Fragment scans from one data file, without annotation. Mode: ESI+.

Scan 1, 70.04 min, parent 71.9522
strong (>30%): 71.9520
medium (5-30%): 42.0352 43.0185 44.0494 55.0553 55.9345 56.0487
weak (<5%): 40.0809 40.1351 40.1603 41.0387 42.0575 43.0543 55.9572 70.0655

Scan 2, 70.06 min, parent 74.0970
strong (>30%): 46.0657
medium (5-30%): 44.0500 45.0575 56.9346 74.0960
weak (<5%): 42.0337

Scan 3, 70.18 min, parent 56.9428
strong (>30%): 56.9423
medium (5-30%): 41.0386
weak (<5%): 42.0339 42.9536

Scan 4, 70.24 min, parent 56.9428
strong (>30%): 55.9346 56.0498 56.9404
medium (5-30%): 56.9648
weak (<5%): 57.0530

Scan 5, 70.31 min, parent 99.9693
strong (>30%): 55.0550 71.9294 72.9373
medium (5-30%): 44.0137 44.0499 55.9343 58.0299 58.9406 69.0340 71.9507 72.0796 81.9375
weak (<5%): 42.0349 55.0821 58.9597 67.9347 70.0665 83.0868

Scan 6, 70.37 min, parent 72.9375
strong (>30%): 55.9348 72.9371
medium (5-30%): 45.0339
weak (<5%): 41.0398 43.0182 44.0503 55.0546 56.1057 58.0233 58.0541

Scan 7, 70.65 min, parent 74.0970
strong (>30%): 46.0657
medium (5-30%): 44.0500 74.0967
weak (<5%): 42.0348 45.0336 56.9345 56.9658 65.9650

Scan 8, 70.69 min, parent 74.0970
strong (>30%): 46.0658
medium (5-30%): 41.9591 44.0502 45.0585 74.0964
weak (<5%): 42.0338 46.0017 46.1037 56.9340

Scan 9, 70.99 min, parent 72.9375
strong (>30%): 55.9349 72.9372
medium (5-30%): 45.0339
weak (<5%): 41.0392 43.0197 44.9963 56.9609 58.0640

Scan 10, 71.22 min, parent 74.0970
strong (>30%): 46.0658
medium (5-30%): 42.0356 44.0496 74.0962
weak (<5%): 45.0573 46.2528 56.0485

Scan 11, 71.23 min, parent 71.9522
strong (>30%): 71.9518
medium (5-30%): 44.0506 55.9341 56.0491 57.0557
weak (<5%): 40.0147 40.0481 40.0963 40.1382 41.0388 42.0327 44.0712 44.0974 55.0530 55.9571

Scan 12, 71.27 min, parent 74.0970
strong (>30%): 46.0655 74.0969
medium (5-30%): 41.0388 42.0336 44.0500 58.0648
weak (<5%): 41.9587 42.1251 45.0589 57.9332

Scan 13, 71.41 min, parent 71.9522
strong (>30%): 71.9524
medium (5-30%): 42.0339 44.0501 55.9350 55.9572
weak (<5%): 40.0500 40.1766 44.0143 55.9961

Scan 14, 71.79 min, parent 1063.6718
strong (>30%): 1063.6670
medium (5-30%): 104.1065 520.3345 544.3358
weak (<5%): 184.0753 502.3202 521.3314 526.3272 545.3463 566.3196 591.9844 597.7394 647.4360 1022.7800 1031.3900 1054.9697 1057.9586 1058.1938

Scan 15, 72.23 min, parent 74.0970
strong (>30%): 44.0500 46.0658
medium (5-30%): 41.9585 74.0969
weak (<5%): 42.0345 45.0569 49.9869 56.9349 57.0331 57.9333

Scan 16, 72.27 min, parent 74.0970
strong (>30%): 44.0500 46.0660 74.0966
medium (5-30%): 45.0580 46.0360 56.9353
weak (<5%): 42.0331 44.2887 46.0915 46.1267 49.9886

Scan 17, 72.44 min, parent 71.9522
strong (>30%): 71.9518
medium (5-30%): 42.0337 43.0540 44.0505 44.9799 55.9339 55.9577 58.0661
weak (<5%): 40.0651 44.0720 56.0492

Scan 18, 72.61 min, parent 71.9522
strong (>30%): 71.9516
medium (5-30%): 42.0333 44.0499 55.9344 55.9563
weak (<5%): 56.1916 56.3950 57.0576 58.1337

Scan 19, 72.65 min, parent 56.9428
strong (>30%): 55.9349
medium (5-30%): 56.0499 56.9411 56.9650
weak (<5%): 55.9628 57.0525

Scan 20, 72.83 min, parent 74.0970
strong (>30%): 44.0499 46.0656
medium (5-30%): 42.0344 74.0971
weak (<5%): 41.0381 45.0578 45.6001 46.1174 57.9361

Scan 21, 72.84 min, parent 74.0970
strong (>30%): 44.0499 46.0658
medium (5-30%): 42.0339 74.0963
weak (<5%): 41.0381 43.0413 45.0569 46.1000 46.2626

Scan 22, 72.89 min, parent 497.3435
strong (>30%): 104.1070 184.0733 497.3413
medium (5-30%): 105.1098 185.0769 463.3389 479.3322
weak (<5%): 57.0697 60.0814 72.0805 86.0925 104.0824 251.9930 277.2137 314.2758 319.2259 403.3177 445.3337

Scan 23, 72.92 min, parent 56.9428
strong (>30%): 55.9347 56.9422
medium (5-30%): 56.0503 56.9341 56.9646
weak (<5%): 55.9763 56.0775 57.0518

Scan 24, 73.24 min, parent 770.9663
strong (>30%): 104.1071 496.3392
medium (5-30%): 184.0736 478.3279 497.3420 653.3570
weak (<5%): 60.0819 86.0970 105.1110 342.3358 360.9751 479.3318 498.3442 550.2565 654.3578 673.2402 770.9680

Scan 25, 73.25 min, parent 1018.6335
strong (>30%): 104.1071 496.3385 991.6682 1018.6305
medium (5-30%): 497.3413 992.6721
weak (<5%): 86.0965 105.1098 184.0723 478.3271 498.3464 510.3528 550.2575 599.4345 653.3554 673.2386 993.6741 1000.6545

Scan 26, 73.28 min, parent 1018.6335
strong (>30%): 104.1072 496.3395 991.6701 1018.6321
medium (5-30%): 184.0737 497.3427 992.6721
weak (<5%): 60.0821 86.0964 105.1105 478.3289 498.3447 510.3557 550.2546 599.4395 653.3576 673.2441 993.6765

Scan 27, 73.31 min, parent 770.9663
strong (>30%): 104.1069 496.3394
medium (5-30%): 184.0732 478.3292 497.3430 653.3576
weak (<5%): 60.0814 86.0965 105.1101 282.0164 479.3327 498.3445 550.2596 654.3608 673.2404 770.9648

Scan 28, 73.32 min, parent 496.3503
strong (>30%): 104.1080 184.0748
medium (5-30%): 86.0965 478.3297
weak (<5%): 60.0812 105.1102 124.9996 185.0766 258.1101 313.2737 479.3325

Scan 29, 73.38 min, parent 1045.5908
strong (>30%): 104.1069 1045.5846
medium (5-30%): 518.3215
weak (<5%): 46.0621 86.0966 105.1111 112.0890 360.9742 378.9838 496.3398 519.3232 550.2569 618.2157 653.3572 674.2518 942.4893 999.3630 1043.4884

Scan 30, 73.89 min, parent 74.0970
strong (>30%): 46.0652
medium (5-30%): 44.0501 74.0960
weak (<5%): 43.0177 46.5068 55.9345

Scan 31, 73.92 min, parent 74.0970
strong (>30%): 44.0502 46.0655
medium (5-30%): 45.0575 74.0964
weak (<5%): 47.7156 56.9340

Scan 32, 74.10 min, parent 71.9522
strong (>30%): 55.9342 71.9520
medium (5-30%): 42.0348 44.0495 55.9573 56.0495 57.0583
weak (<5%): 40.0687 40.9057 57.0834 70.0656

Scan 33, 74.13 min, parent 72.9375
strong (>30%): 55.9347 72.9373
medium (5-30%): 44.0503
weak (<5%): 45.0156 45.0335

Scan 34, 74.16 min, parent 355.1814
strong (>30%): 141.9707 155.9865 170.0021 184.0178 198.0335 212.0484
medium (5-30%): 96.9602 109.9812 113.9757 123.9971 127.9905 142.0064 226.0644 239.0728 240.0808 253.0877 254.0951 283.1364

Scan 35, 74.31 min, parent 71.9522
strong (>30%): 71.9522
medium (5-30%): 44.0500 55.9345 55.9573
weak (<5%): 40.0876 42.0366 53.9390 55.0545 56.1211

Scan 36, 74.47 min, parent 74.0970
strong (>30%): 44.0498 46.0654
medium (5-30%): 41.0394 74.0961
weak (<5%): 41.9583 45.0568 56.9351

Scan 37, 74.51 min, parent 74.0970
strong (>30%): 44.0501 46.0658 74.0971
medium (5-30%): 45.0577 56.9353 57.9334
weak (<5%): 42.0341 44.1360 46.1653 59.0151

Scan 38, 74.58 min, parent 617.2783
strong (>30%): 307.0269 353.0331 617.2773
medium (5-30%): 104.1068 277.0155 278.9961 308.0275 322.0150 515.2444 516.2468 561.2534 571.2747 572.2720
weak (<5%): 86.0964 235.0043 247.9527 544.2489 562.2514

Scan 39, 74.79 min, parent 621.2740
strong (>30%): 104.1064 282.9886 485.2770 576.2729 621.2704
medium (5-30%): 58.0642 59.0729 86.0970 253.9900 293.0126 326.0062 357.0297 460.1640 517.2194 517.2473 519.2410 520.2446 575.2730

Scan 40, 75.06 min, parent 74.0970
strong (>30%): 44.0502 46.0658
medium (5-30%): 42.0334 74.0969
weak (<5%): 41.9671 45.0566 57.9338

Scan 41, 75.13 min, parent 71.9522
strong (>30%): 55.9350 71.9525
medium (5-30%): 55.9570 56.0495 57.0580
weak (<5%): 40.1469 43.9528 44.0504 56.4890

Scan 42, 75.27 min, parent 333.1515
strong (>30%): 331.1353 333.1506
medium (5-30%): 133.9808 223.0407 237.0578 278.0948 283.1152 329.1189
weak (<5%): 126.9849 155.9866 201.0345 224.0471 227.0524 265.0858 275.0708 277.0908 279.1036 281.0974

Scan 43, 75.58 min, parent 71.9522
strong (>30%): 71.9519
medium (5-30%): 42.0338 44.0496 55.9570
weak (<5%): 40.0323 43.0550 43.9512 55.0524

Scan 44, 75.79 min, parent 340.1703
strong (>30%): 141.9709 155.9862 170.0022 237.0571 238.0648 251.0731 252.0798 265.0884
medium (5-30%): 113.9760 133.9808 135.9959 184.0186 196.0175 198.0348 220.0540 225.0561 266.0928 279.1049

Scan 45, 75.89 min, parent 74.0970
strong (>30%): 44.0503 46.0653 74.0964
medium (5-30%): 42.0349 45.0577 56.9348
weak (<5%): 46.0964 46.2706 49.5001 58.0659

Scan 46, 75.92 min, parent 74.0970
strong (>30%): 46.0656
medium (5-30%): 42.0341 44.0498 74.0965
weak (<5%): 56.9351 58.0650

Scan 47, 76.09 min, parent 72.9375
strong (>30%): 55.9346 72.9373
medium (5-30%): 41.0390 45.0336
weak (<5%): 44.9977 56.9659

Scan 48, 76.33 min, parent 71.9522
strong (>30%): 71.9519
medium (5-30%): 44.0499 55.0533 55.9348 55.9562 56.0511
weak (<5%): 40.0544 40.6621 56.9657 70.0605

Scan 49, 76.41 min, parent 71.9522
strong (>30%): 71.9519
medium (5-30%): 44.0497 55.0553 55.9347 55.9582 56.0513
weak (<5%): 40.2064 44.5446

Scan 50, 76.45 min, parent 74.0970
strong (>30%): 44.0502 46.0655
medium (5-30%): 42.0339 74.0963
weak (<5%): 46.0907 56.9326

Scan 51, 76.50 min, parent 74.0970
strong (>30%): 46.0656
medium (5-30%): 44.0502 74.0961
weak (<5%): 41.9571 42.0339 45.0582 55.9326 55.9452 56.9346 57.9341

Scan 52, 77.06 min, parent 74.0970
strong (>30%): 44.0499 46.0657 74.0966
weak (<5%): 46.3170 46.9532 56.9352 57.9521

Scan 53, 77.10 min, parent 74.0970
strong (>30%): 46.0654
medium (5-30%): 44.0502 45.0577 74.0963
weak (<5%): 41.0378 41.9568 44.3228 46.0373 56.9345 57.9361 58.0635

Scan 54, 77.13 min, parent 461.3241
strong (>30%): 239.1610 245.1493
medium (5-30%): 183.1002 240.1623 246.1521 265.1772 461.3222
weak (<5%): 46.0644 99.0815 115.0555 136.0843 138.0607 209.1109 219.1338 223.1670 247.1664 249.0358 425.2908

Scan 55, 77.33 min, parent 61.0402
strong (>30%): 44.0135
medium (5-30%): 44.0506 46.0624 61.0401
weak (<5%): 44.0398 44.2005 44.2477 44.2742 45.0541

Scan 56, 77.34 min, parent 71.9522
strong (>30%): 71.9516
medium (5-30%): 42.0347 43.9530 44.0497 55.9568
weak (<5%): 40.0060 40.3963 53.9387 55.9338

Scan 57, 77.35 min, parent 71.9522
strong (>30%): 71.9517
medium (5-30%): 41.0381 44.0503 55.9344 55.9578
weak (<5%): 56.0494 57.0563 70.0635

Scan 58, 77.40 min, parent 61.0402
strong (>30%): 44.0137
medium (5-30%): 61.0401
weak (<5%): 43.0284 44.0489

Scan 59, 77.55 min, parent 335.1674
strong (>30%): 333.1507 335.1664
medium (5-30%): 168.9941 225.0555 237.0572 283.1149 303.2160 331.1352
weak (<5%): 154.9783 155.9866 165.0363 183.0099 223.0412 238.0625 275.0721 281.0987 285.1296 329.1185

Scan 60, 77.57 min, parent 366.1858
strong (>30%): 133.9811 141.9706 155.9867 170.0022 237.0568 238.0642 251.0727 275.0712 277.0879 278.0962 291.1036 320.1988 332.1416 334.1594
medium (5-30%): 184.0179 210.0335 224.0488 289.0877

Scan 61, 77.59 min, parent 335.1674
strong (>30%): 333.1509 335.1665
medium (5-30%): 237.0572 283.1137 303.2172 331.1339
weak (<5%): 137.0042 146.9884 155.9868 168.9940 183.0103 201.0352 223.0414 225.0569 238.0634 281.0988 285.1293 329.1189

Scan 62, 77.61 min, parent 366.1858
strong (>30%): 133.9809 141.9711 155.9861 170.0021 210.0328 224.0492 237.0569 238.0654 251.0732 263.0727 275.0730 277.0879 278.0948 291.1029 320.1976 332.1425 334.1587
medium (5-30%): 289.0877

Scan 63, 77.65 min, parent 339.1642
strong (>30%): 158.9753 172.9906 187.0060 227.0372
medium (5-30%): 126.9844 141.0000 153.0009 155.0159 167.0162 169.0317 181.0323 183.0479 184.9910 195.0461 199.0049 201.0219 213.0223 241.0542

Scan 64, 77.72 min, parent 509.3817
strong (>30%): 104.1073 509.3808
medium (5-30%): 105.1101 184.0728
weak (<5%): 86.0948 119.0845 127.0355 127.0728 129.1210 151.1104 223.1307 321.2344 339.2484 343.2606 431.3402 464.1032 477.2870 491.3685

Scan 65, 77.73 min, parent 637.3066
strong (>30%): 581.2427 637.3048
medium (5-30%): 525.1790 582.2450
weak (<5%): 57.0701 337.0231 393.0853 469.1173 526.1838

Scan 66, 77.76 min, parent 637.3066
strong (>30%): 581.2426 637.3049
medium (5-30%): 525.1796 582.2448
weak (<5%): 57.0702 337.0237 393.0858 469.1166 526.1824

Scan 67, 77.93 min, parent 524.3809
strong (>30%): 104.1080 184.0747 524.3732
medium (5-30%): 86.0968 506.3612
weak (<5%): 60.0813 105.1105 124.9998 185.0768 258.1103 341.3049 507.3641

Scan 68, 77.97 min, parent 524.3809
strong (>30%): 104.1080 184.0748 524.3735
medium (5-30%): 86.0968 506.3617
weak (<5%): 60.0813 105.1104 124.9998 185.0769 258.1104 341.3053 507.3643

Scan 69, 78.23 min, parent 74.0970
strong (>30%): 44.0500 46.0658
medium (5-30%): 45.0577 74.0972
weak (<5%): 41.9584 42.0331 43.0542 46.5894 56.9352

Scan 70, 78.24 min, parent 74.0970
strong (>30%): 46.0656 74.0969
medium (5-30%): 44.0494
weak (<5%): 42.0337 45.0581 46.1039 49.9867 56.9340 57.9360

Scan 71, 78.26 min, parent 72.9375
strong (>30%): 55.9348 72.9371
medium (5-30%): 45.0343 55.9560
weak (<5%): 56.1811

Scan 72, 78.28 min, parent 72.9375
strong (>30%): 55.9346 72.9372
medium (5-30%): 45.0349
weak (<5%): 42.0328 43.0172 44.0125 44.0495

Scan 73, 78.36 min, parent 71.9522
strong (>30%): 71.9522
medium (5-30%): 44.0498 55.9354 55.9560 70.0654
weak (<5%): 42.0351

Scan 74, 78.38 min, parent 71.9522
strong (>30%): 71.9522
medium (5-30%): 44.0508 44.0574 55.9340 55.9581
weak (<5%): 40.0265 40.0522 41.0382 44.1902 55.3319

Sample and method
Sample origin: Homo sapiens
Acquired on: 6545 Q-TOF LC/MS
Dose: 10 uL injection
Project: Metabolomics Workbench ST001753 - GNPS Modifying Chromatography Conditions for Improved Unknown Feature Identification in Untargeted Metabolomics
